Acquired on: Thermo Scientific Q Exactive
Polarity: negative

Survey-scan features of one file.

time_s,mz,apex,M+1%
545,140.964,3.0e5,-
546,179.038,9.7e5,-
546,119.947,5.3e5,-
546,201.113,8.2e5,-
546,87.009,7.5e5,-
546,73.029,5.0e5,-
547,131.044,2.4e5,-
547,126.905,5.3e5,-
548,252.083,2.2e5,-
548,131.035,1.4e6,-
548,115.040,8.7e5,-
549,101.024,5.3e5,-
549,119.947,4.4e5,-
549,114.936,2.7e5,-
550,126.905,5.4e5,-
550,112.986,4.4e5,-
550,141.070,3.4e5,-
551,119.017,1.2e6,-
552,131.140,2.3e5,-
553,119.017,1.2e6,-
553,130.145,1.2e6,6
553,130.032,1.0e6,-
554,130.030,1.5e6,-
554,119.947,4.6e5,-
555,126.905,5.4e5,-
555,119.017,1.2e6,-
555,123.048,3.2e5,-
555,115.040,8.3e5,-
556,116.973,5.3e5,-
556,87.045,3.3e5,-
556,126.905,5.6e5,-
556,106.041,2.0e5,-
556,74.025,2.0e5,-
557,119.947,4.4e5,-
557,106.041,6.4e5,-
558,101.024,5.0e5,-
559,92.928,2.3e5,-
559,119.017,1.1e6,-
559,126.905,5.7e5,-
560,130.031,1.2e6,-
560,123.048,2.8e5,-
560,130.030,1.2e6,-
560,101.024,4.9e5,-
561,119.947,4.4e5,-
562,114.936,3.1e5,-
562,179.038,9.1e5,-
563,115.040,8.8e5,-
563,87.045,3.5e5,-
563,123.048,2.3e5,-
564,136.863,2.4e5,-
564,73.029,4.3e5,-
565,140.964,3.6e5,-
566,126.905,5.9e5,-
566,128.072,2.6e5,-
567,87.045,3.2e5,-
567,123.048,2.5e5,-
567,74.025,2.2e5,-
567,179.038,8.6e5,-
567,130.144,1.4e6,-
568,119.017,1.1e6,-
568,114.936,3.2e5,-
568,246.066,2.5e5,9
569,101.024,5.2e5,-
569,130.138,5.0e5,-
569,130.030,1.3e6,-
569,119.017,1.1e6,-
569,129.974,2.1e5,-
570,288.077,7.2e5,-
570,73.029,3.9e5,-
570,126.905,4.8e5,-
571,126.905,5.6e5,-
571,179.038,8.1e5,-
571,73.029,4.2e5,-
571,115.040,9.0e5,-
571,124.984,2.6e5,-
573,132.868,7.8e5,-
573,103.040,3.8e5,-
573,130.030,1.1e6,-
573,87.009,7.3e5,-
573,123.048,2.6e5,-
574,130.145,1.0e6,6
574,143.992,2.3e5,-
575,283.079,2.9e5,-
575,247.166,2.4e5,24
576,134.865,4.8e5,-
576,146.046,2.6e5,-
576,119.017,8.1e5,-
576,125.900,7.1e5,-
577,106.041,2.2e5,-
577,130.144,8.4e5,-
577,73.029,3.7e5,-
578,92.975,2.7e5,-
578,133.050,2.0e5,-
579,114.936,3.2e5,-
579,141.071,3.8e5,-
581,140.964,3.9e5,-
582,101.061,3.2e5,-
582,233.021,2.3e5,-
583,112.986,7.9e5,-
583,130.029,4.6e5,-
